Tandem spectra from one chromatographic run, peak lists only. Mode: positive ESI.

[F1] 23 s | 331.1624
m/z	RA
322.6655	0.65
316.1196	0.55
314.0808	0.54
297.0219	0.67
227.0238	0.60
225.0494	0.92
217.0853	0.59
215.1372	1.00
188.0665	0.65
166.0813	0.55
161.9303	0.59
149.0553	0.63
132.1045	0.58
129.0802	0.63
123.1367	0.74
120.0823	0.73
113.0218	0.56
111.9266	0.58

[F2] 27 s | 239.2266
m/z	RA
237.2035	0.48
237.1967	0.43
237.1873	0.53
224.0088	0.39
222.0268	0.48
221.1304	0.39
221.0303	0.33
218.0363	0.46
198.9996	0.43
181.0676	1.00
181.0465	0.36
177.1057	0.82
138.1248	0.39
134.0925	0.41
133.0895	0.49
120.0741	0.40
118.0629	0.33
112.0361	0.44

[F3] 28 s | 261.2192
m/z	RA
253.0806	0.33
246.1176	0.41
246.0583	0.33
245.1414	0.42
244.1390	0.31
243.1338	0.69
242.1525	0.61
220.0772	0.42
204.0928	0.58
198.1304	0.41
197.1241	1.00
196.9335	0.31
196.8022	0.39
168.1005	0.39
167.0465	0.35
147.1109	0.39
132.0982	0.31
110.0692	0.34

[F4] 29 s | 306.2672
m/z	RA
289.1075	0.25
288.1538	0.25
286.1360	0.23
270.1522	0.27
258.1356	0.23
233.0536	0.37
229.1118	0.27
225.0852	0.24
220.1313	0.57
219.1307	1.00
215.0541	0.27
212.9887	0.23
175.0708	0.64
147.0746	1.00
145.1529	0.31
132.0990	0.28
129.0667	0.27
93.1220	0.28

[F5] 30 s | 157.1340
m/z	RA
142.1172	0.40
141.0900	0.33
139.1088	0.37
137.0185	0.48
136.0954	0.44
117.0339	0.45
113.9418	0.20
112.0824	0.46
112.0243	1.00
112.0003	0.16
110.0654	0.33
100.0675	0.37

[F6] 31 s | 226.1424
m/z	RA
224.1191	0.68
216.0166	0.65
209.0662	0.87
207.0628	0.76
199.0081	0.74
189.1240	0.72
183.1490	0.61
183.1140	0.83
181.0439	0.83
180.0733	1.00
166.0814	0.94
165.0419	0.96
154.0486	0.94
136.0745	0.81
116.0668	0.96
111.0505	0.68
101.9714	0.74
94.0633	0.46

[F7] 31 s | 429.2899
m/z	RA
369.1010	0.15
356.0300	0.14
344.9294	0.13
338.8770	0.14
337.0115	0.16
336.0114	0.12
293.0243	0.33
278.0419	0.13
251.0588	0.11
235.0598	0.15
229.1455	0.14
227.0685	0.35
226.9370	0.15
226.0686	1.00
216.1190	0.13
187.0636	0.16
177.0263	0.15
154.0426	0.11

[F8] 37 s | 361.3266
m/z	RA
344.1794	0.38
343.2092	0.28
343.1613	0.29
342.1336	0.24
341.0965	0.31
301.1649	0.40
285.0732	0.34
271.1472	0.32
260.1535	0.30
243.1267	0.28
233.1537	0.26
232.1522	0.42
231.1104	0.38
230.1121	1.00
161.8847	0.32
141.0611	0.37
125.0474	0.27
119.0791	0.34

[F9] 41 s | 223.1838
m/z	RA
221.0346	0.52
218.9126	0.61
205.1003	0.25
204.0805	0.72
192.0908	0.36
187.0907	0.48
186.0362	0.52
178.1000	0.38
176.1034	0.62
171.9951	0.61
166.0777	0.62
165.0469	0.77
149.0990	0.41
146.9613	0.64
141.9843	0.72
136.9253	0.72
132.0999	1.00
130.9998	0.77

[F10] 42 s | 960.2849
m/z	RA
957.9940	0.63
906.3836	0.82
818.0009	0.45
814.3683	0.61
781.7613	0.71
758.0432	0.82
757.6761	0.65
727.9426	1.00
663.8319	0.69
658.9296	0.47
646.9962	0.73
636.7173	0.61
612.2983	0.61
550.9338	0.65
507.0498	0.45
382.8432	0.67
316.0727	0.67
315.0865	0.61

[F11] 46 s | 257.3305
m/z	RA
255.1679	0.70
253.1883	0.32
251.9045	0.33
245.2163	0.55
241.2102	0.47
240.1543	0.69
239.1428	1.00
234.9775	0.58
221.0377	0.52
193.8046	0.86
185.9224	0.69
165.9712	0.58
160.9519	0.66
121.0984	0.40

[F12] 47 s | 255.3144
m/z	RA
253.1092	0.19
243.8566	0.11
240.1791	0.24
240.1513	0.29
240.1174	0.15
239.2487	0.17
239.1446	1.00
237.2155	0.30
219.2014	0.19
207.1087	0.14
207.0686	0.22
195.1205	0.23
182.0735	0.18
134.0995	0.19
133.0829	0.22
116.0072	0.11
112.0277	0.23
86.0050	0.23

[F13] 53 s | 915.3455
m/z	RA
889.3911	0.70
880.6656	0.38
875.4534	0.63
807.1560	0.53
806.6586	0.78
795.5525	1.00
775.0275	0.42
749.4720	0.68
724.8698	0.63
593.6439	0.52
382.8316	0.50
321.2373	0.65
239.0885	0.95

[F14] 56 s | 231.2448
m/z	RA
229.1470	0.16
229.1193	0.40
211.1022	0.32
209.0613	0.24
191.9226	0.14
187.9763	0.16
186.1583	0.25
184.1105	0.19
183.1125	1.00
180.9957	0.16
173.0562	0.16
166.0864	0.17
164.9830	0.20
128.9445	0.16
118.0830	0.44
116.0696	0.36
107.0443	0.19
103.9460	0.17

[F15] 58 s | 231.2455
m/z	RA
229.1505	0.84
229.1149	0.50
212.9943	0.30
192.9772	0.32
191.9660	0.30
191.0470	0.42
189.9731	0.30
184.1128	0.48
183.1104	1.00
180.9929	0.31
160.0216	0.45
158.9622	0.32
133.9634	0.37
132.0998	0.30
124.0082	0.37
119.0856	0.27
119.0096	0.28
118.0853	0.63

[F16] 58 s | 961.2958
m/z	RA
948.1772	0.74
900.3788	0.56
869.3583	0.80
863.0920	0.66
834.9155	0.56
824.8555	1.00
817.8754	0.61
772.3317	0.52
765.8864	0.74
749.8857	0.46
737.7622	0.56
731.1348	0.61
706.8168	0.59
657.9951	0.48
583.7899	0.49
453.8680	0.62
306.0431	0.82
115.0297	0.69

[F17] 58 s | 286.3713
m/z	RA
284.8044	0.72
284.0708	1.00
271.2159	0.56
271.1701	0.61
268.9694	0.68
245.9801	0.69
238.0035	0.59
229.1203	0.62
211.1196	0.58
173.1295	0.56
148.1723	0.62
146.1182	0.56
144.0999	0.66
139.0899	0.73
126.9302	0.73
125.0941	0.75
121.0632	0.55
116.8982	0.77

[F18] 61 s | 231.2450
m/z	RA
229.1544	0.41
229.1154	0.51
229.0163	0.90
208.9769	0.47
206.0075	0.42
199.0108	0.42
192.9771	0.45
191.9695	0.88
190.9645	0.47
185.1660	0.59
184.1089	1.00
183.8632	0.56
183.1157	0.45
150.9880	0.52
144.9995	0.44
124.9629	0.42
118.0839	0.93
116.0714	0.55

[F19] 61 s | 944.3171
m/z	RA
941.5841	0.52
866.5799	0.55
767.7601	0.26
767.6168	0.31
764.6207	0.63
764.5161	0.55
760.7136	0.39
749.8805	0.34
742.4341	0.18
741.4260	0.19
610.7631	0.45
592.7327	0.66
582.3823	0.44
472.7639	0.53
444.9173	0.82
384.9876	0.76
316.0727	0.71
160.0670	1.00

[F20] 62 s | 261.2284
m/z	RA
244.1174	0.52
243.1298	0.95
216.0632	1.00
196.9725	0.88
186.9819	0.55
177.8690	0.71
174.0708	0.66
172.9856	0.93
172.0578	0.72
164.9155	0.71
133.1402	0.98
133.1012	0.60
132.0988	0.84
121.8505	0.79
78.9142	0.52

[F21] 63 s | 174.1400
m/z	RA
159.0741	0.29
158.1191	0.24
157.9992	0.52
155.0220	0.18
148.0609	0.36
144.0593	0.32
138.1177	0.27
134.0072	0.29
130.9988	0.26
129.1096	0.37
122.0922	0.29
120.1105	0.33
116.9731	0.35
115.0916	0.29
115.0345	1.00
114.0885	0.60
103.9379	0.26
84.0672	0.48

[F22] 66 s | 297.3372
m/z	RA
295.2616	0.21
295.2068	0.44
294.2469	0.19
282.2078	0.19
282.0608	0.34
279.2307	0.17
275.8990	0.26
268.8877	0.35
261.0817	0.25
258.2514	0.32
257.2441	0.51
239.2387	1.00
217.9744	0.35
204.9891	0.25
166.9080	0.29
164.9242	0.28
137.1279	0.23
103.0694	0.27

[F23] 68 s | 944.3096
m/z	RA
864.2794	0.85
857.8916	1.00
855.7656	0.62
848.8702	0.34
830.6837	0.55
797.8551	0.43
796.7539	0.96
784.2112	0.62
755.8534	0.79
754.8472	0.58
742.0492	0.60
738.6761	0.42
678.8346	0.66
628.8839	0.85
582.6079	0.11
569.2803	0.53
458.7264	0.57
164.9115	0.62

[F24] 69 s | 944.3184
m/z	RA
889.8542	0.55
850.9066	0.59
845.2800	1.00
825.8565	0.98
794.6662	0.61
771.8071	0.45
768.5104	0.80
754.8311	0.47
748.0239	0.47
724.0505	0.53
387.1498	0.39
327.8871	0.69

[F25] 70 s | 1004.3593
m/z	RA
984.8350	0.16
948.8337	0.04
948.1657	0.14
945.9918	0.16
945.0679	0.24
945.0094	0.16
943.9914	1.00
909.1478	0.24
890.8101	0.26
873.7882	0.11
846.8195	0.21
810.8009	0.20
782.4016	0.20
769.9563	0.28
722.9694	0.18
670.7404	0.28
639.7338	0.14

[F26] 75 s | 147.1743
m/z	RA
142.1243	0.16
141.1407	0.28
138.1201	0.14
137.0488	0.14
130.9969	0.33
129.9975	0.10
129.8478	0.10
129.1134	1.00
128.9808	0.11
128.9514	0.14
120.1063	0.78
118.9814	0.15
115.0234	0.17
114.0972	0.19
111.0148	0.16
107.0423	0.17
100.0893	0.18
90.0749	0.15

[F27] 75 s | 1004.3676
m/z	RA
945.9979	0.21
944.9968	0.49
943.9962	1.00
924.8804	0.22
921.7665	0.06
914.7902	0.19
911.7414	0.11
906.6356	0.09
872.0656	0.14
871.5486	0.23
775.7701	0.13
774.9722	0.25
740.6733	0.38
732.8527	0.17
627.9164	0.24
540.6745	0.17
367.1881	0.20
198.0800	0.19

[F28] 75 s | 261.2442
m/z	RA
259.0763	0.81
257.2859	0.98
245.8117	0.33
244.9857	0.23
237.9638	0.83
229.1093	0.75
223.0509	0.98
198.1080	0.60
168.9710	0.54
166.9750	0.60
159.0817	1.00
142.0673	0.69
132.0977	0.85
130.9999	0.58

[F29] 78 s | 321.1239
m/z	RA
315.1289	0.37
267.1613	0.27
265.2491	0.50
261.1526	0.33
260.0348	0.28
244.9389	0.45
235.9972	0.40
230.0650	0.31
230.0240	0.47
229.0125	0.42
228.9685	1.00
227.0507	0.25
199.1708	0.39
189.0391	0.33
168.9865	0.36
154.9774	0.31
136.9696	0.28
130.0382	0.39

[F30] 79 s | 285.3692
m/z	RA
257.2581	0.51
243.2352	0.53
239.0269	0.79
233.0079	0.48
211.1167	0.49
197.1400	0.45
194.9807	0.56
193.9956	0.72
191.9667	0.45
173.1426	0.44
153.1251	0.60
146.9733	0.44
130.9992	0.54
126.9526	0.50
120.1040	0.55
115.0404	0.44
112.9921	1.00
95.0093	0.46

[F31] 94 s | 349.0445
m/z	RA
347.1574	0.54
331.8839	0.35
303.2368	0.50
301.9908	0.79
288.8990	0.40
259.0357	1.00
256.9666	0.40
251.9547	0.82
251.1121	0.22
229.0158	0.37
218.1772	0.50
194.0898	0.51
164.0947	0.34
142.9985	0.84
133.0415	0.79
130.9952	0.59

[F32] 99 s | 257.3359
m/z	RA
255.2249	0.39
239.1549	1.00
238.9962	0.41
223.1281	0.46
223.0478	0.40
221.9289	0.39
203.1019	0.41
197.1820	0.55
197.1066	0.51
195.1253	0.38
189.9924	0.28
166.9775	0.45
148.1190	0.41
131.0067	0.72
123.1168	0.61
114.9423	0.07

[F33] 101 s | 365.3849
m/z	RA
349.2702	0.18
346.1386	0.36
345.0696	0.30
335.0197	0.30
304.8468	0.41
276.9280	0.41
276.0843	0.34
253.9327	0.34
232.1508	0.30
160.1299	1.00
146.9010	0.48

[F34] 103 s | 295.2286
m/z	RA
293.2429	0.40
257.2472	0.05
239.0454	0.04
236.0736	0.04
220.0417	0.04
210.9896	0.05
210.1637	0.04
183.0601	0.04
179.0094	0.04
166.0852	0.09
161.1315	0.07
160.1311	1.00
143.9877	0.04
137.0232	0.04
120.0757	0.07
116.9090	0.04
91.8856	0.04
77.0918	0.03

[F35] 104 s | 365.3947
m/z	RA
345.2249	0.49
325.2261	0.40
319.0513	0.35
297.2756	0.36
274.2524	0.47
249.8840	0.32
232.1583	0.48
160.1275	1.00
142.9747	0.53
131.1411	0.21
131.0693	0.84
123.0418	0.68

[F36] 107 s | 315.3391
m/z	RA
313.3161	0.42
313.2034	0.44
297.8627	0.41
297.1454	0.33
296.3022	0.41
264.9868	0.34
256.9669	0.64
251.9897	0.73
250.1579	0.38
237.8748	0.59
235.2185	0.71
233.8685	0.34
221.0301	1.00
216.1248	0.76
177.0263	0.38
175.0278	0.71
149.0748	0.71
130.9999	0.38

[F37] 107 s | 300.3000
m/z	RA
296.7237	0.09
285.2730	0.62
284.1704	0.58
283.1712	0.62
283.0396	0.52
278.9950	0.41
273.9626	0.48
260.9630	0.52
258.2667	0.75
257.2443	0.81
241.0155	0.55
240.0187	0.69
239.2332	0.55
229.0160	0.59
214.0820	0.53
133.9682	0.19
112.0235	1.00
105.0710	0.73

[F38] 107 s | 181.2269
m/z	RA
179.1453	0.15
163.0896	0.19
141.9571	1.00
139.9644	0.16
118.0608	0.17
96.0460	0.20
85.9588	0.25

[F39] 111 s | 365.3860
m/z	RA
349.0770	0.70
324.1613	0.32
324.0001	0.60
321.1331	0.84
321.1228	0.96
285.9946	0.48
282.9874	0.90
276.9314	0.58
274.0383	0.72
272.8899	0.66
268.2846	0.86
267.2720	0.78
257.1837	0.60
232.1571	1.00
160.1325	1.00
114.0289	0.52

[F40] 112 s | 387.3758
m/z	RA
341.9350	0.81
305.1562	0.62
297.2002	0.85
272.9261	1.00
256.2623	0.43
232.9412	0.94
230.8414	0.74
160.1400	0.42
89.9560	0.49

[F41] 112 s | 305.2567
m/z	RA
289.1358	0.53
286.2805	0.34
285.2848	0.40
244.9935	0.59
244.1889	0.60
188.1045	0.56
181.0357	1.00
168.9787	0.62
167.1163	0.47
167.0623	0.56
166.0864	0.63
162.0644	0.59

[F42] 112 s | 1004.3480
m/z	RA
945.0031	0.43
943.9901	1.00
940.6680	0.21
913.8689	0.31
911.8068	0.23
907.8395	0.41
871.4187	0.31
767.8369	0.22
722.3751	0.31
721.0974	0.31
716.0728	0.26
688.8613	0.26
597.0421	0.24
585.8107	0.33
557.7783	0.21
522.7347	0.33
133.9772	0.21
87.8900	0.24

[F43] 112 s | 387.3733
m/z	RA
385.3467	0.60
367.1649	0.89
361.0067	1.00
325.9871	0.60
305.1838	0.65
297.1382	0.60
279.7729	0.55
246.0518	0.71
237.0620	0.58
102.0859	0.63

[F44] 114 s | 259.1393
m/z	RA
257.2469	1.00
238.2339	0.36
237.2889	0.14
227.9932	0.23
204.0103	0.31
199.9973	0.18
188.0719	0.25
186.9601	0.30
181.1562	0.26
139.1087	0.32
138.9820	0.27
103.0896	0.27
102.9422	0.26

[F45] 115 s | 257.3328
m/z	RA
255.2313	0.96
255.1169	0.58
239.1408	0.85
237.2307	0.60
235.0902	0.74
227.0358	1.00
226.0594	0.43
221.0257	0.89
220.0506	0.87
196.1217	0.64
187.1752	0.77
182.0922	0.79
165.0470	0.64
163.0311	0.55
154.9329	0.68
154.0894	0.74
152.1394	0.55
112.9922	0.60

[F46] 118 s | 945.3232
m/z	RA
942.5800	0.58
853.0848	0.56
838.8016	0.84
837.5630	0.93
818.7584	0.47
731.9912	0.60
710.9869	0.58
692.0723	0.51
673.5366	0.65
595.0121	0.45
593.5132	0.47
573.0469	0.64
491.4848	0.76
489.9949	1.00
428.4769	0.93
346.6796	0.60
294.3087	0.51
223.0925	0.93

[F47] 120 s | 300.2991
m/z	RA
291.0749	0.19
285.2786	0.18
285.0803	0.20
283.1758	1.00
258.2445	0.23
255.9633	0.16
241.0681	0.16
239.2057	0.20
239.0242	0.19
209.0664	0.20
208.0078	0.16
201.0627	0.20
158.0502	0.16
139.0408	0.20
133.0819	0.17
121.9957	0.18
118.9316	0.17
112.0341	0.20

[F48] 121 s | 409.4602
m/z	RA
403.1928	0.70
375.3740	0.77
352.1137	0.45
351.4009	0.53
351.2480	1.00
350.2195	0.83
321.9620	0.62
321.2233	0.49
318.0749	0.62
284.9190	0.79
276.2219	0.72
269.0513	0.74
259.1053	0.57
198.1586	0.89
178.0577	0.85
166.1559	0.57
163.9522	0.81
142.1172	0.91

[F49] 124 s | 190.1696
m/z	RA
188.1353	0.52
188.0665	0.29
172.9648	0.23
172.1336	0.38
167.9793	0.37
159.9865	0.21
150.9319	0.38
149.9622	0.29
148.9898	0.41
146.9734	0.37
145.1026	0.41
144.0996	1.00
142.0366	0.46
141.9322	0.38
118.0824	0.39
113.9567	0.17
110.9708	0.28
101.9333	0.33

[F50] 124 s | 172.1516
m/z	RA
170.0644	0.63
144.1048	0.65
143.0296	0.85
131.9994	0.60
130.0020	0.81
115.0319	1.00
112.0235	0.73
106.1323	0.67
99.0371	0.88

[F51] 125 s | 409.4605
m/z	RA
407.7564	0.51
407.2824	0.52
407.1860	0.63
386.2773	0.60
323.2199	0.48
320.0973	0.61
303.1367	0.59
299.0349	0.54
276.2168	0.49
275.1298	0.72
214.9651	0.72
211.0938	0.49
202.9631	0.67
166.8671	0.46
160.1292	1.00
140.9265	0.47
117.9808	0.59
97.0863	0.60

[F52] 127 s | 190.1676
m/z	RA
172.0919	0.28
170.1527	0.42
167.9794	0.34
158.9588	0.43
155.9551	0.37
154.0822	0.33
153.1253	0.32
149.9624	0.71
148.9534	0.30
145.9885	0.43
145.1075	0.46
144.9615	0.36
144.0970	1.00
125.9816	0.37
119.0857	0.30
117.9982	0.37
103.0918	0.32
93.0702	0.35

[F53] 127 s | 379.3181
m/z	RA
375.1967	0.77
363.3057	0.67
338.0864	0.74
333.0345	0.80
322.1369	0.66
315.1963	0.70
295.0637	0.72
292.9960	0.90
288.2031	0.77
281.9877	0.80
246.9800	0.69
242.9874	1.00
227.0869	0.72
226.9550	0.87
202.9943	0.70
186.0635	0.97
152.0953	0.80
132.1595	0.72

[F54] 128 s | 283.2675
m/z	RA
281.1419	0.59
267.1454	0.31
242.0764	0.37
242.0021	0.31
235.9944	0.31
223.0933	0.84
213.8464	0.34
212.0054	0.35
201.1840	0.34
195.1172	0.37
189.0913	0.38
182.0199	0.30
179.0442	0.34
177.1096	0.53
137.0513	0.38
135.1084	0.31
133.0842	1.00
129.0939	0.40

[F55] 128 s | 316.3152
m/z	RA
305.9635	0.60
288.2133	0.69
281.1096	1.00
281.0596	0.35
280.0431	0.65
255.1362	0.82
245.0700	0.53
229.0975	0.76
222.1901	0.42
220.0744	0.78
201.1219	1.00
199.1374	0.55
193.0797	0.58
188.9846	0.67
153.0121	0.71
146.9084	0.75
123.1125	0.76
102.0901	0.96

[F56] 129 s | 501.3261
m/z	RA
491.9836	0.51
480.1741	0.56
472.2496	0.92
447.8353	0.93
420.4952	0.74
383.0227	0.43
379.9602	0.72
348.7056	0.75
323.1484	0.92
312.8761	0.38
290.2946	0.57
286.9715	0.38
285.1945	0.52
248.1792	0.82
244.9952	0.77
234.1395	0.64
193.0796	1.00
123.0479	0.82

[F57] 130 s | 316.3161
m/z	RA
299.1107	0.52
261.1271	0.45
254.0218	0.48
240.1606	0.49
239.0641	0.51
202.0598	0.54
184.1657	0.55
182.0682	0.61
171.1561	0.49
167.0908	0.40
153.0120	0.52
134.9928	0.54
123.1125	0.43
119.0445	0.50
115.0384	0.48
102.1001	0.59
102.0858	1.00
90.8794	0.59

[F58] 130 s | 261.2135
m/z	RA
223.0436	0.80
215.1344	0.66
209.1124	0.76
203.9821	0.93
187.1535	0.71
185.0390	1.00
168.9789	0.63
166.9725	0.75
146.9711	0.61
139.0338	0.63
136.9208	0.75
131.0023	0.85
120.0758	0.78
120.0082	0.85
118.0673	0.76
108.0473	0.64
107.0136	0.73
92.0593	0.83

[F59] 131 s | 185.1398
m/z	RA
181.8212	0.87
174.0236	0.69
164.9780	0.84
154.0574	0.85
153.0511	1.00
148.0537	0.85
146.9686	0.67
143.9580	0.67
142.9772	0.80
141.9548	0.84
140.0586	0.98
138.0360	0.96
123.0749	0.42
110.0379	0.42
98.9697	0.67
76.0489	0.76

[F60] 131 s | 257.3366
m/z	RA
255.0153	0.68
243.8348	1.00
239.0917	0.79
239.0671	0.84
221.1146	0.68
215.0001	0.63
194.9865	0.82
193.9930	0.72
164.9116	0.79
157.1027	0.88
156.1365	0.72
156.0918	0.65
153.0908	0.65
149.0092	0.81
139.0407	0.72
137.0558	0.63
130.9999	0.98
122.8940	0.67

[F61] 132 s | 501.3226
m/z	RA
474.9038	0.89
424.2040	1.00
415.2357	0.54
408.9908	0.76
373.1835	0.67
329.9044	0.62
319.0372	0.89
301.0650	0.60
288.9399	0.92
254.0883	0.56
245.9460	0.79
239.1286	0.79
212.9568	0.46
206.9798	0.46
178.9749	0.65
168.0309	0.78
137.0582	0.73
123.0418	0.65

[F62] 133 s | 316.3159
m/z	RA
281.1695	0.67
259.0316	0.74
243.1175	0.72
225.9907	0.39
223.0955	0.81
211.0562	0.91
202.0513	1.00
199.1794	1.00
184.1684	0.89
182.9606	0.91
175.0252	0.56
167.0650	0.81
147.0772	0.54
146.1857	0.81
141.0659	0.70
126.0530	0.67
124.1169	0.72
102.0880	0.81

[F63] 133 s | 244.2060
m/z	RA
242.0329	0.68
228.1151	0.57
228.0865	0.79
226.1194	0.96
210.0312	0.75
207.1373	0.82
204.8269	0.41
201.0343	1.00
200.0650	0.79
180.9984	0.71
179.8678	0.71
176.0692	0.89
168.0979	0.57
163.9216	0.95
149.0141	0.86
145.9283	0.34
129.1029	0.86
97.1020	0.89

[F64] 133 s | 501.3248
m/z	RA
495.4939	0.75
448.9010	0.72
446.1732	0.84
440.5088	0.84
429.0948	0.83
413.2593	0.81
411.0577	0.72
393.1276	1.00
386.0269	0.81
376.1799	0.81
375.0423	0.72
308.0341	0.70
305.0867	0.69
296.1172	0.73
246.1388	0.75
196.0743	0.75
192.0523	0.77
107.9521	0.72

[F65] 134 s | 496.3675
m/z	RA
439.1192	0.26
395.1146	0.27
344.0467	0.21
316.0410	0.27
311.1080	0.22
281.1060	0.20
275.0901	0.18
210.0802	0.20
197.0731	0.18
191.2094	0.30
185.0785	1.00
182.1244	0.20
170.0582	0.27
155.0270	0.21
154.0549	0.24
153.0512	0.20
132.0313	0.22
120.0517	0.22

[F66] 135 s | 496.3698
m/z	RA
372.0923	0.25
349.1326	0.27
347.1389	0.65
317.1231	0.26
297.0697	0.25
295.1078	0.24
287.2206	0.23
281.0976	0.36
211.0647	0.27
210.9317	0.25
210.0945	0.23
207.1142	0.29
201.0031	0.22
185.0802	1.00
153.0537	0.26
125.1146	0.24
125.0629	0.25
106.0461	0.24

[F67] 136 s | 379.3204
m/z	RA
352.9390	1.00
344.4193	0.62
339.1918	0.67
319.2253	0.55
301.2754	0.67
290.0366	0.83
290.0095	0.78
288.8991	0.60
285.0899	0.62
273.2219	0.76
241.0523	0.53
233.0747	0.67
229.1242	0.83
206.1360	0.60
170.0486	0.55
166.0864	0.60
114.0968	0.98
97.9942	0.76

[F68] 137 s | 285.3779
m/z	RA
283.1483	1.00
282.0174	0.61
275.1823	0.69
267.1352	0.59
257.0017	0.60
250.0569	0.59
239.0299	0.67
227.9300	0.59
224.9985	0.66
224.0950	0.70
186.0687	0.79
185.0090	0.70
175.1488	0.63
167.1395	0.83
167.0674	0.59
113.0027	0.57
111.0755	0.67
92.9434	0.74

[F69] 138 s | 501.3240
m/z	RA
454.1353	0.57
450.7874	0.58
448.3319	1.00
413.0408	0.63
351.6693	0.47
283.1447	0.51
272.1311	0.76
267.9881	0.54
250.0319	0.52
243.1578	0.52
209.0518	0.65
203.0707	0.48
200.1155	0.77
185.0910	0.66
180.8083	0.47
110.0170	0.52
98.8925	0.60
82.0669	0.61

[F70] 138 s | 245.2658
m/z	RA
243.1329	0.47
237.0070	0.47
228.1134	0.43
204.0700	0.34
202.9516	0.45
202.2605	0.11
202.1785	0.24
198.1220	0.62
197.1247	0.90
189.1322	0.41
164.9856	0.42
135.9956	0.48
132.0999	0.46
114.0905	1.00
93.0394	0.25

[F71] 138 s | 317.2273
m/z	RA
315.2266	1.00
282.1050	0.38
251.0902	0.36
230.0016	0.34
227.0822	0.34
225.1210	0.36
223.0419	0.30
211.0069	0.32
210.9491	0.28
209.0808	0.61
205.1136	0.50
193.0850	0.28
191.0333	0.32
186.0661	0.35
173.0537	0.28
142.9367	0.28
142.1242	0.33
134.0810	0.30

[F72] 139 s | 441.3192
m/z	RA
441.3193	0.89
423.1348	0.91
406.2307	0.89
385.3430	0.86
345.1265	1.00
329.1024	0.77
326.1706	0.72
298.1339	0.72
292.9754	0.86
291.0712	0.82
235.1085	0.75
226.9638	0.77
142.1195	0.84
133.9566	0.74
120.0767	0.68
119.0791	0.72
104.0637	0.77
103.0513	0.96

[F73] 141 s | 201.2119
m/z	RA
199.0945	0.77
199.0587	0.63
185.0985	0.77
183.1383	0.52
182.9660	0.65
181.1189	0.83
181.0785	0.79
175.1187	0.65
169.1212	0.98
163.0185	0.83
158.0445	1.00
156.0719	0.73
143.0772	0.69
140.0460	0.79
132.0977	0.94
129.1165	0.54
121.0919	0.65
112.9288	0.62

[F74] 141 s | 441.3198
m/z	RA
436.2056	0.71
363.1919	1.00
353.1189	0.79
352.2220	0.84
350.0520	0.88
348.9100	0.69
335.1185	0.78
289.0720	0.81
283.0546	0.88
267.0901	0.76
211.1227	0.78
189.9953	0.79
185.0985	0.74
184.1036	0.72
149.0166	0.67
126.9528	0.72
125.0119	0.69
120.0736	0.69

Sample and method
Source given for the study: Homo sapiens
Acquired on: maXis
Preparation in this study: Moist swabs (50% ethanol), extracted in ethanol-water (1:1); reverse-phase C18 LC, ESI positive, Bruker maXis Impact MS/MS.
Study: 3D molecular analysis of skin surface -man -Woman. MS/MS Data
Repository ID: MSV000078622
